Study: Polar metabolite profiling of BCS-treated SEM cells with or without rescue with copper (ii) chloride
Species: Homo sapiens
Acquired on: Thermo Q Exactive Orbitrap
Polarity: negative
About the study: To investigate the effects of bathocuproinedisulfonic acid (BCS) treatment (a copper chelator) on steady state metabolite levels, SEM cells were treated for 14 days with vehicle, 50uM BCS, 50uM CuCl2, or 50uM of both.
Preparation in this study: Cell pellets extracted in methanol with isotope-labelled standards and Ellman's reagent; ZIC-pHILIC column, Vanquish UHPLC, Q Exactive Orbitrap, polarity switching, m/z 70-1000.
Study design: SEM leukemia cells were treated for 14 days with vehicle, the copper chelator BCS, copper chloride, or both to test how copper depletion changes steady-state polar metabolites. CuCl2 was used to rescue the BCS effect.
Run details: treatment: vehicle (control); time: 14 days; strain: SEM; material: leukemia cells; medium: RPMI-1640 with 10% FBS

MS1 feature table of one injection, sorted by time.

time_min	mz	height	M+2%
10.76	305.032	3.4e5	-
10.76	158.127	1.7e5	-
10.76	154.996	1.4e5	-
10.76	382.551	1.3e5	-
10.76	139.023	1.2e5	-
10.76	169.016	1.1e5	-
10.76	174.947	1.0e5	-
10.76	198.004	9.6e4	-
10.76	277.037	9.5e4	-
10.78	314.966	5.6e5	3
10.78	308.992	2.3e5	-
10.78	115.040	5.1e5	-
10.78	133.020	4.3e5	-
10.78	170.994	4.1e5	-
10.78	395.083	1.3e5	-
10.78	386.970	9.9e4	-
10.78	289.018	9.8e4	-
10.78	200.174	9.6e4	-
10.83	258.921	1.6e5	-
10.86	245.030	8.9e5	-
10.86	425.095	1.3e5	-
10.88	437.979	1.4e5	-
10.88	259.046	1.0e6	-
10.88	185.009	3.9e5	-
10.88	127.004	3.7e5	-
10.88	193.992	3.1e5	-
10.88	145.014	2.2e5	-
10.88	153.019	1.0e5	-
10.90	305.052	4.2e5	-
10.91	436.976	7.7e5	-
10.91	168.991	7.0e5	-
10.91	409.099	3.5e5	-
10.91	211.025	2.9e5	-
10.91	167.035	1.9e5	-
10.91	377.073	1.8e5	-
10.91	139.040	1.8e5	-
10.91	197.009	1.6e5	-
10.91	123.045	1.5e5	-
10.91	294.994	1.4e5	-
10.91	353.053	1.0e5	-
10.91	438.971	1.0e5	-
10.91	246.034	1.0e5	-
10.93	217.035	1.6e6	-
10.93	201.041	1.9e5	-
10.93	142.999	1.7e5	-
10.93	362.993	1.7e5	-
10.93	203.020	1.3e5	-
10.93	84.009	1.2e5	-
10.93	315.036	1.2e5	-
10.93	155.071	1.0e5	-
10.93	461.037	9.9e4	-
10.96	161.009	1.1e6	-
10.96	149.009	1.0e6	-
10.96	119.035	4.1e5	-
10.96	480.982	2.0e5	-
10.96	122.033	1.1e5	-
10.96	348.026	1.1e5	-
10.99	392.016	6.3e5	-
10.99	407.028	5.8e5	-
10.99	349.022	5.3e5	-
10.99	377.016	4.6e5	-
10.99	425.038	4.5e5	-
10.99	401.017	3.5e5	-
10.99	289.033	3.3e5	-
10.99	406.032	1.7e5	-
10.99	139.004	1.7e5	-
10.99	474.973	1.3e5	-
10.99	326.974	1.3e5	-
10.99	103.040	1.3e5	-
10.99	376.021	1.2e5	-
10.99	201.004	1.1e5	-
10.99	466.987	1.1e5	-
10.99	463.053	1.1e5	-
10.99	95.014	9.5e4	-
10.99	187.061	9.4e4	-
11.00	459.001	6.3e5	-
11.00	602.988	2.5e5	12
11.00	250.145	1.2e5	-
11.00	445.005	1.2e5	-
11.01	228.997	7.2e5	-
11.01	157.012	5.2e5	-
11.01	101.061	5.1e5	-
11.01	310.989	5.0e5	-
11.01	365.017	2.5e5	-
11.01	110.991	1.0e5	-
11.01	535.036	1.0e5	-
11.01	497.056	9.5e4	-
11.03	437.019	1.9e6	3
11.03	452.990	2.6e5	12
11.03	422.964	1.9e5	-
11.04	135.035	5.7e5	-
11.04	134.988	3.7e5	-
11.04	135.071	3.6e5	-
11.04	307.048	2.8e5	-
11.04	193.035	2.8e5	-
11.04	135.037	2.2e5	-
11.04	72.993	2.0e5	-
11.04	452.993	1.3e5	22
11.04	135.038	1.3e5	-
11.04	407.008	1.2e5	-
11.04	207.025	1.2e5	-
11.04	122.991	1.1e5	-
11.04	667.024	9.8e4	-
11.04	145.123	9.5e4	-
11.05	379.033	6.0e5	-
11.06	415.037	1.0e6	4
11.06	351.038	7.3e5	-
11.06	381.049	6.2e5	-
11.06	456.993	6.1e5	-
11.06	394.016	3.0e5	-
11.06	311.062	3.0e5	-
11.06	263.944	2.8e5	-
11.06	239.004	2.7e5	-
11.06	378.037	2.3e5	-
11.06	350.042	2.3e5	-
11.06	295.067	2.0e5	-
11.06	78.959	2.0e5	-
11.06	188.982	1.6e5	-
11.06	309.992	1.6e5	-
11.06	272.041	1.6e5	-
11.06	171.030	1.3e5	-
11.06	213.150	1.2e5	-
11.06	280.983	1.2e5	-
11.06	138.986	1.0e5	-
11.06	481.047	1.0e5	-
11.06	141.056	9.9e4	-
11.06	173.118	9.8e4	-
11.09	199.025	3.6e5	-
11.09	88.988	3.4e5	-
11.09	795.057	2.2e5	-
11.09	409.044	9.9e4	-
11.11	273.025	7.8e5	-
11.11	735.983	6.0e5	18
11.11	282.020	4.9e5	-
11.11	279.053	2.7e5	-
11.11	262.952	2.2e5	-
11.11	380.053	1.8e5	-
11.11	757.968	1.8e5	-
11.11	144.111	1.3e5	-
11.11	439.053	1.3e5	-
11.14	223.046	3.4e5	-
11.14	546.502	2.3e5	-
11.14	155.072	1.4e5	-
11.14	367.486	1.4e5	-
11.14	97.029	1.1e5	-
11.14	159.103	1.1e5	-
11.14	547.967	9.8e4	-
11.15	289.115	3.0e5	-
11.16	264.474	6.1e5	-
11.16	545.968	5.2e5	-
11.16	558.913	4.9e5	-
11.16	587.031	1.8e5	-
11.16	285.025	1.6e5	-
11.16	357.047	1.5e5	-
11.16	565.959	1.3e5	-
11.16	528.459	1.3e5	-
11.16	561.948	1.2e5	-
11.16	583.966	1.0e5	-
11.16	394.032	9.5e4	-
11.16	573.965	9.4e4	-
11.18	516.973	6.3e5	-
11.18	134.047	5.1e5	-
11.18	78.959	3.8e5	-
11.18	278.952	3.7e5	-
11.18	543.935	3.0e5	-
11.18	392.904	2.9e5	-
11.18	195.030	2.2e5	-
11.18	587.980	1.8e5	-
11.18	158.925	1.4e5	-
11.18	189.052	1.2e5	-
11.18	387.970	1.0e5	-
11.18	327.036	1.0e5	-
11.20	395.024	3.0e5	-
11.20	549.939	2.7e5	-
11.20	546.970	1.3e5	-
11.21	388.966	3.5e5	-
11.21	251.041	3.5e5	-
11.21	517.973	1.4e5	-
11.21	625.940	1.4e5	-
11.21	265.057	1.0e5	-
11.21	307.031	9.9e4	-
11.23	241.012	8.2e5	-
11.23	402.995	6.5e5	-
11.23	395.028	4.4e5	-
11.23	319.044	2.3e5	-
11.23	295.046	1.3e5	-
11.23	559.913	1.2e5	-
11.23	106.023	1.0e5	-
11.23	331.031	1.0e5	-
11.23	362.051	1.0e5	-
11.23	225.150	1.0e5	-
11.26	179.020	1.6e6	-
11.26	279.015	1.0e6	-
11.26	163.040	2.1e5	-
11.26	276.044	1.2e5	-
11.26	346.056	1.1e5	-
11.26	163.077	1.1e5	-
11.26	203.020	1.0e5	-
11.26	150.002	1.0e5	-
11.29	261.966	9.3e5	-
